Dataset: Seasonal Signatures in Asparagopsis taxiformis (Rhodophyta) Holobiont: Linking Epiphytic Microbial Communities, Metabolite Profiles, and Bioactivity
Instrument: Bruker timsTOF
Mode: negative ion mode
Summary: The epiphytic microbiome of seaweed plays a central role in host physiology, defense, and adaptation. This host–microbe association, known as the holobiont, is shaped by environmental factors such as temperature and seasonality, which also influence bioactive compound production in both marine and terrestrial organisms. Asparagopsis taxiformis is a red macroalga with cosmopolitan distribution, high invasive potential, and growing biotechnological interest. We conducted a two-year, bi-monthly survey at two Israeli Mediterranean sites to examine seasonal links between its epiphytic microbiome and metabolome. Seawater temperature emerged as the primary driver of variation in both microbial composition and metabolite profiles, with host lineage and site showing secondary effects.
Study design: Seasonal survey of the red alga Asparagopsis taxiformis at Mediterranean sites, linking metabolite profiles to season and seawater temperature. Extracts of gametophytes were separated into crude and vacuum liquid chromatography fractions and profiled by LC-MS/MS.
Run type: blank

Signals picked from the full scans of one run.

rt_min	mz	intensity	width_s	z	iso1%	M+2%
0.36	176.936	1.4e3	10	-	-	-
0.53	204.913	1.6e3	23	-	-	-
0.53	244.906	1.6e3	9	-	-	-
0.53	270.942	1.5e3	17	-	-	-
0.56	364.872	1.5e3	9	-	-	-
0.56	288.887	1.4e3	21	-	-	-
0.57	244.875	1.6e3	18	-	-	-
0.59	304.901	1.4e3	6	-	-	-
0.61	330.880	1.5e3	32	-	-	-
0.63	452.811	1.4e3	27	-	-	-
0.63	204.971	1.2e3	16	-	-	-
0.70	156.943	1.3e3	14	-	-	-
0.75	346.846	1.6e3	26	-	-	-
0.82	201.025	1.5e3	16	-	-	-
0.87	198.936	1.3e3	24	-	-	-
0.90	196.904	1.5e3	13	-	-	-
1.06	134.973	1.2e3	5	-	-	-
1.19	346.847	1.1e3	6	-	-	-
1.26	270.943	1.2e3	10	-	-	-
1.42	158.944	1.2e3	8	-	-	-
1.43	176.936	1.5e3	75	-	-	-
1.83	140.978	1.3e3	12	-	-	-
2.15	346.847	1.6e3	13	-	-	-
2.15	140.978	1.2e3	8	-	-	-
2.26	154.947	1.4e3	7	-	-	-
2.27	118.952	1.1e3	7	-	-	-
2.38	346.847	1.2e3	11	-	-	-
2.39	162.960	1.2e3	6	-	-	-
2.50	172.958	1.2e3	8	-	-	-
2.60	162.960	1.4e3	14	-	-	-
2.67	264.908	1.5e3	32	-	-	-
2.91	224.916	1.5e3	8	-	-	-
2.93	176.936	1.6e3	18	-	-	-
2.94	140.978	1.4e3	14	-	-	-
3.03	176.895	1.4e3	14	-	-	-
3.17	204.913	1.2e3	23	-	-	-
3.18	346.847	1.4e3	12	-	-	-
3.22	142.996	1.4e3	6	-	-	-
3.49	156.943	1.5e3	5	-	-	-
3.53	270.943	1.2e3	34	-	-	-
3.68	134.923	1.2e3	8	-	-	-
3.72	176.895	1.7e3	28	-	-	-
3.82	346.849	1.7e3	103	-	-	-
3.82	306.897	1.4e3	13	-	-	-
3.87	156.943	1.3e3	10	-	-	-
4.01	224.916	1.6e3	59	-	-	-
4.02	176.895	1.5e3	50	-	-	-
4.04	306.897	1.2e3	7	-	-	-
4.11	156.943	1.4e3	14	-	-	-
4.16	452.812	1.3e3	6	-	-	-
4.18	244.875	1.3e3	7	-	-	-
4.21	306.897	1.4e3	9	-	-	-
4.30	154.948	1.2e3	12	-	-	-
4.54	246.930	1.5e3	82	-	-	-
4.54	142.996	1.5e3	48	-	-	-
4.61	156.943	1.4e3	26	-	-	-
4.62	201.025	1.2e3	11	-	-	-
4.74	416.899	1.1e3	5	-	-	-
4.78	452.814	1.2e3	14	-	-	-
4.85	500.814	1.6e3	55	-	-	-
4.86	612.796	1.2e3	11	-	-	-
4.93	144.965	1.6e3	121	-	-	-
4.95	178.903	1.4e3	20	-	-	-
4.99	156.943	1.5e3	29	-	-	-
4.99	347.887	1.3e3	6	-	-	-
4.99	367.882	1.2e3	6	-	-	-
5.05	344.877	1.2e3	13	-	-	-
5.11	184.968	1.4e3	14	-	-	-
5.19	416.899	1.3e3	22	-	-	-
5.19	134.973	1.3e3	6	-	-	-
5.25	321.081	1.5e3	13	-	-	-
5.25	612.796	1.2e3	16	-	-	-
5.25	447.008	1.1e3	5	-	-	-
5.28	138.910	1.6e3	33	-	-	-
5.30	176.895	1.3e3	10	-	-	-
5.36	512.980	1.5e3	26	-	-	-
5.36	322.000	1.2e3	7	-	-	-
5.42	546.825	1.3e3	6	-	-	-
5.48	364.052	1.6e3	5	-	-	-
5.61	161.100	1.5e3	29	-	-	-
5.65	224.916	1.5e3	23	-	-	-
5.65	344.877	1.3e3	10	-	-	-
5.65	156.943	1.2e3	11	-	-	-
5.66	306.897	1.2e3	21	-	-	-
5.71	556.797	1.3e3	17	-	-	-
5.75	436.843	1.2e3	11	-	-	-
5.77	392.857	1.5e3	9	-	-	-
5.78	370.872	1.5e3	43	-	-	-
5.82	291.896	1.3e3	26	-	-	-
5.85	246.931	1.5e3	24	-	-	-
5.85	397.860	1.4e3	23	-	-	-
5.85	450.829	1.2e3	12	-	-	-
5.85	562.799	1.1e3	11	-	-	-
5.87	408.855	1.5e3	33	-	-	-
5.87	344.877	1.3e3	14	-	-	-
5.89	142.996	1.1e3	6	-	-	-
5.92	154.948	1.2e3	8	-	-	-
5.94	540.813	1.4e3	20	-	-	-
5.97	384.876	1.6e3	16	-	-	-
5.97	176.895	1.5e3	46	-	-	-
5.97	311.893	1.4e3	13	-	-	-
5.99	217.003	1.4e3	8	-	-	-
6.01	237.098	1.4e3	9	-	-	-
6.04	272.883	1.4e3	34	-	-	-
6.09	241.217	1.5e3	43	-	-	-
6.11	540.817	1.5e3	53	-	-	-
6.14	562.799	1.6e3	32	-	-	-
6.14	224.916	1.5e3	12	-	-	-
6.16	344.877	1.2e3	7	-	-	-
6.25	368.884	1.6e3	69	-	-	-
6.35	556.796	1.3e3	40	-	-	-
6.36	436.840	1.2e3	11	-	-	-
6.42	375.869	1.4e3	10	-	-	-
6.45	401.870	1.6e3	77	-	-	-
6.47	450.826	1.4e3	16	-	-	-
6.52	425.847	1.1e3	9	-	-	-
6.54	271.228	1.4e3	6	-	-	-
6.58	474.848	1.4e3	41	-	-	-
6.58	176.895	1.1e3	11	-	-	-
6.68	522.805	1.7e3	94	-	-	-
6.75	562.799	1.2e3	14	-	-	-
6.79	134.894	1.3e3	9	-	-	-
6.79	144.965	1.2e3	21	-	-	-
6.81	354.859	1.4e3	7	-	-	-
6.85	474.848	1.4e3	20	-	-	-
6.90	120.949	1.6e3	7	-	-	-
6.92	261.059	1.4e3	7	-	-	-
6.97	401.870	1.2e3	13	-	-	-
7.12	297.244	1.3e3	9	-	-	-
7.12	120.949	1.2e3	15	-	-	-
7.15	221.066	1.2e3	7	-	-	-
7.19	178.903	1.5e3	26	-	-	-
7.28	328.889	1.5e3	7	-	-	-
7.28	437.327	1.3e3	4	-	-	-
7.32	299.260	1.4e3	11	-	-	-
7.46	591.121	1.6e3	4	-	-	-
7.46	718.313	1.2e3	7	-	-	-
7.53	475.178	1.4e3	43	-	-	-
7.55	313.239	1.3e3	8	-	-	-
7.60	328.890	1.5e3	10	-	-	-
7.62	718.314	1.3e3	6	-	-	-
7.62	134.894	1.3e3	19	-	-	-
7.64	433.332	1.5e3	5	-	-	-
7.64	405.156	1.3e3	11	-	-	-
7.64	240.079	1.1e3	12	-	-	-
7.65	236.105	1.1e3	10	-	-	-
7.67	204.971	1.2e3	13	-	-	-
7.83	261.060	1.6e3	87	-	-	-
7.85	405.156	1.2e3	20	-	-	-
7.93	144.965	1.5e3	30	-	-	-
7.93	270.942	1.3e3	7	-	-	-
7.95	339.236	1.3e3	39	-	-	-
8.02	383.175	1.5e3	24	-	-	-
8.11	511.250	1.6e3	64	-	-	-
8.13	575.203	1.5e3	38	-	-	-
8.15	327.290	1.7e3	4	-	-	-
8.18	304.858	1.4e3	14	-	-	-
8.18	116.962	1.1e3	19	-	-	-
8.20	447.255	1.3e3	10	-	-	-
8.30	470.241	1.5e3	36	-	-	-
8.35	327.273	1.6e3	49	-	-	-
8.41	299.043	1.5e3	13	-	-	-
8.43	669.473	1.4e3	16	-	-	-
8.61	525.185	1.6e3	18	-	-	-
8.66	144.965	1.5e3	21	-	-	-
8.66	341.174	1.5e3	13	-	-	-
8.70	363.156	1.6e3	20	-	-	-
8.75	489.204	1.7e3	30	-	-	-
8.83	673.295	1.3e3	8	-	-	-
8.88	682.330	1.2e3	20	-	-	-
8.90	210.842	1.5e3	21	-	-	-
8.90	239.060	1.5e3	6	-	-	-
8.90	456.270	1.4e3	24	-	-	-
8.93	357.319	1.3e3	17	-	-	-
8.95	522.221	1.5e3	46	-	-	-
8.95	605.185	1.4e3	33	-	-	-
8.95	221.154	1.3e3	11	-	-	-
8.98	387.247	1.3e3	12	-	-	-
9.01	383.174	1.4e3	10	-	-	-
9.04	411.169	1.7e3	27	-	-	-
9.09	679.278	1.4e3	28	-	-	-
9.18	234.921	1.5e3	31	-	-	-
9.18	549.201	1.4e3	34	-	-	-
9.18	475.253	1.1e3	18	-	-	-
9.21	172.843	1.3e3	13	-	-	-
9.21	397.254	1.3e3	18	-	-	-
9.21	239.912	1.2e3	30	-	-	-
9.24	470.288	1.4e3	28	-	-	-
9.24	294.179	1.3e3	18	-	-	-
9.28	423.420	1.4e3	48	-	-	-
9.31	491.229	1.6e3	42	-	-	-
9.31	221.154	1.4e3	11	-	-	-
9.31	357.319	1.3e3	17	-	-	-
9.37	271.228	1.3e3	22	-	-	-
9.37	316.890	1.3e3	30	-	-	-
9.46	813.571	1.6e3	23	-	-	-
9.46	236.106	1.3e3	21	-	-	-
9.62	449.232	1.5e3	73	-	-	-
9.65	654.539	1.3e3	28	-	-	-
9.68	240.908	1.6e3	90	-	-	-
9.68	221.154	1.2e3	30	-	-	-
9.71	309.280	1.3e3	11	-	-	-
9.71	473.273	1.3e3	28	-	-	-
9.74	339.236	1.7e3	101	-	-	-
9.93	556.269	1.5e3	49	-	-	-
10.03	341.175	1.1e3	11	-	-	-
10.06	212.076	1.1e3	13	-	-	-
10.12	529.461	1.2e3	11	-	-	-
10.15	463.274	1.1e3	13	-	-	-
10.21	495.317	1.4e3	49	-	-	-
10.28	718.598	1.4e3	11	-	-	-
10.28	449.232	1.3e3	11	-	-	-
10.31	808.278	1.4e3	28	-	-	-
10.40	489.379	1.5e3	30	-	-	-
10.40	813.527	1.3e3	17	-	-	-
10.50	378.296	1.5e3	30	-	-	-
10.53	136.892	1.5e3	24	-	-	-
10.53	171.103	1.4e3	34	-	-	-
10.56	837.574	1.6e3	30	-	-	-
10.56	347.299	1.5e3	25	-	-	-
10.56	793.543	1.3e3	9	-	-	-
10.59	525.355	1.3e3	21	-	-	-
10.59	737.441	1.3e3	13	-	-	-
10.62	792.545	1.5e3	25	-	-	-
10.62	265.148	1.2e3	11	-	-	-
10.65	171.139	1.6e3	15	-	-	-
10.69	665.488	1.4e3	45	-	-	-
10.72	751.536	1.5e3	39	-	-	-
10.72	825.644	1.5e3	37	-	-	-
10.72	702.930	1.5e3	17	-	-	-
10.75	702.851	1.7e3	17	3	90	-
10.75	705.675	1.6e3	11	-	-	-
10.75	898.561	1.6e3	15	-	-	-
10.75	691.522	1.5e3	69	-	-	-
10.75	740.640	1.5e3	22	-	-	-
10.75	884.547	1.5e3	15	-	-	-
10.75	703.157	1.4e3	23	-	-	-
10.75	178.945	1.3e3	17	-	-	-
10.78	618.280	1.7e3	9	-	-	-
10.78	705.171	1.6e3	15	3	130	-
10.78	702.804	1.5e3	11	-	-	-
10.78	703.226	1.4e3	11	-	-	-
10.81	703.467	1.6e3	18	-	-	-
10.81	702.984	1.6e3	24	-	-	-
10.81	598.506	1.5e3	11	-	-	-
10.81	703.017	1.4e3	29	-	-	-
10.81	703.117	1.4e3	13	-	-	-
10.81	607.372	1.4e3	33	-	-	-
10.81	526.312	1.4e3	22	-	-	-
10.81	703.394	1.4e3	23	-	-	-
10.81	463.273	1.3e3	21	-	-	-
10.84	704.166	1.7e3	15	-	-	-
10.84	703.088	1.7e3	21	-	-	-
10.84	703.336	1.6e3	26	-	-	-
10.84	681.322	1.5e3	16	-	-	-
10.84	747.543	1.5e3	50	-	-	-
10.84	702.389	1.5e3	19	-	-	-
10.84	703.036	1.5e3	14	-	-	-
10.84	218.831	1.5e3	27	-	-	-
10.84	555.356	1.4e3	18	-	-	-
10.84	702.867	1.4e3	17	-	-	-
10.84	693.487	1.4e3	48	-	-	-
10.84	689.056	1.3e3	21	-	-	-
10.87	702.902	1.5e3	27	-	-	-
10.87	444.142	1.4e3	19	-	-	-
10.87	773.536	1.4e3	10	-	-	-
10.90	666.303	1.7e3	9	-	-	-
10.90	419.301	1.6e3	40	-	-	-
10.90	683.421	1.6e3	34	-	-	-
10.93	774.635	1.4e3	16	-	-	-
10.93	688.429	1.3e3	23	-	-	-
10.93	145.069	1.3e3	10	-	-	-
10.93	750.453	1.3e3	12	-	-	-
10.96	452.017	1.7e3	6	-	-	-
10.96	282.252	1.5e3	26	-	-	-
10.96	688.456	1.5e3	12	-	-	-
10.96	242.076	1.5e3	27	-	-	-
10.96	689.025	1.3e3	19	-	-	-
10.98	404.327	1.5e3	18	-	-	-
10.98	265.148	1.5e3	10	-	-	-
10.98	688.827	1.3e3	12	-	-	-
10.98	689.146	1.2e3	13	-	-	-
11.00	381.374	1.6e3	13	-	-	-
11.00	308.197	1.6e3	21	-	-	-
11.00	163.096	1.4e3	18	-	-	-
11.00	688.967	1.2e3	11	-	-	-
11.02	339.200	1.5e3	59	-	-	-
11.02	722.547	1.4e3	29	-	-	-
11.02	780.575	1.4e3	15	-	-	-
11.02	702.178	1.1e3	10	-	-	-
11.04	313.113	1.6e3	40	-	-	-
11.04	174.077	1.5e3	12	-	-	-
11.04	693.562	1.2e3	17	-	-	-
11.04	689.420	1.2e3	11	-	-	-
11.06	671.349	1.6e3	33	-	-	-
11.06	189.059	1.4e3	11	-	-	-
11.06	680.479	1.4e3	12	-	-	-
11.06	688.814	1.2e3	6	-	-	-
11.08	198.840	1.6e3	25	-	-	-
11.08	254.986	1.6e3	8	-	-	-
11.08	325.184	1.6e3	21	-	-	-
11.08	488.269	1.5e3	24	-	-	-
11.08	792.548	1.4e3	10	-	-	-
11.08	236.105	1.2e3	9	-	-	-
11.10	661.506	1.6e3	19	-	-	-
11.10	692.265	1.4e3	5	-	-	-
11.10	688.882	1.4e3	8	3	77	-
11.10	688.757	1.1e3	13	-	-	-
11.10	703.096	1.1e3	9	-	-	-
11.12	688.480	1.6e3	8	2	84	-
11.12	487.401	1.5e3	17	-	-	-
11.12	527.201	1.4e3	25	-	-	-
11.12	953.856	1.0e3	8	-	-	-
11.14	688.269	1.7e3	15	-	-	-
11.14	172.910	1.6e3	21	-	-	-
11.14	665.488	1.3e3	25	-	-	-
11.14	688.790	1.1e3	13	3	108	-
11.16	734.431	1.3e3	16	-	-	-
11.18	162.102	1.6e3	21	-	-	-
11.18	200.986	1.5e3	14	-	-	-
11.23	951.466	1.5e3	10	-	-	-
11.25	666.302	1.5e3	10	-	-	-
11.25	703.295	1.2e3	5	-	-	-
11.38	314.894	1.4e3	12	-	-	-
11.38	420.187	1.2e3	13	-	-	-
11.51	290.903	1.4e3	18	-	-	-
11.51	292.898	1.2e3	10	-	-	-
11.53	108.902	1.6e3	13	-	-	-
11.59	682.332	1.1e3	6	-	-	-
11.64	471.223	1.4e3	23	-	-	-
11.66	119.924	1.5e3	9	-	-	-
11.70	243.069	1.7e3	15	-	-	-
11.70	182.925	1.5e3	7	-	-	-
11.70	526.774	1.5e3	6	-	-	-
11.70	238.887	1.5e3	18	-	-	-
11.72	243.903	1.7e3	7	-	-	-
11.72	444.806	1.4e3	11	-	-	-
11.76	137.892	1.6e3	17	-	-	-
11.76	241.907	1.6e3	19	-	-	-
11.76	420.971	1.2e3	6	-	-	-
11.78	438.818	1.6e3	8	-	-	-
11.78	234.860	1.4e3	6	-	-	-
11.82	356.848	1.4e3	8	-	-	-
11.88	306.855	1.4e3	5	-	-	-
11.94	344.849	1.5e3	8	-	-	-
11.96	288.888	1.7e3	15	-	-	-
11.98	474.179	1.6e3	6	-	-	-
11.98	429.213	1.4e3	7	-	-	-
12.04	260.851	1.1e3	5	-	-	-
12.06	498.819	1.4e3	22	-	-	-
12.08	486.062	1.1e3	10	-	-	-
12.10	362.891	1.4e3	15	-	-	-
12.12	322.899	1.7e3	9	-	-	-
12.14	534.819	1.2e3	7	-	-	-
12.18	628.772	1.3e3	12	-	-	-
12.20	417.862	1.6e3	23	-	-	-
12.20	564.791	1.5e3	33	-	-	-
12.24	375.870	1.5e3	14	-	-	-
12.24	115.921	1.5e3	20	-	-	-
12.24	408.856	1.4e3	13	-	-	-
12.26	368.849	1.6e3	23	-	-	-
12.26	579.811	1.5e3	12	-	-	-
12.26	640.783	1.4e3	17	-	-	-
12.26	562.799	1.4e3	24	-	-	-
12.28	395.851	1.6e3	14	-	-	-
12.28	474.848	1.4e3	30	-	-	-
12.28	328.889	1.3e3	11	-	-	-
12.29	273.883	1.7e3	64	-	-	-
12.29	204.971	1.6e3	49	-	-	-
12.29	166.957	1.5e3	32	-	-	-
12.29	482.871	1.4e3	16	-	-	-
12.33	184.968	1.6e3	29	-	-	-
12.35	476.836	1.6e3	22	-	-	-
12.36	580.813	1.6e3	23	-	-	-
12.40	670.756	1.2e3	9	-	-	-
12.47	330.880	1.6e3	45	-	-	-
12.53	220.915	1.2e3	28	-	-	-
12.79	158.943	1.7e3	49	-	-	-
12.79	255.233	1.4e3	15	-	-	-
12.95	244.906	1.2e3	6	-	-	-
13.01	198.937	1.3e3	9	-	-	-
13.05	176.936	1.7e3	35	-	-	-
13.07	350.869	1.3e3	9	-	-	-
13.08	172.958	1.7e3	34	-	-	-
13.17	255.233	1.7e3	16	-	-	-
13.27	217.003	1.6e3	27	-	-	-
13.31	273.884	1.1e3	9	-	-	-
13.32	158.944	1.6e3	19	-	-	-
13.39	330.879	1.2e3	10	-	-	-
13.48	204.971	1.4e3	27	-	-	-
13.51	376.906	1.6e3	28	-	-	-
13.53	434.849	1.3e3	11	-	-	-
13.60	270.942	1.5e3	19	-	-	-
13.72	472.987	1.6e3	6	-	-	-
13.72	456.834	1.2e3	25	-	-	-
13.75	246.942	1.3e3	23	-	-	-
13.77	447.009	1.5e3	8	-	-	-
13.86	392.855	1.6e3	19	-	-	-
13.86	260.849	1.1e3	16	-	-	-
13.88	166.957	1.5e3	33	-	-	-
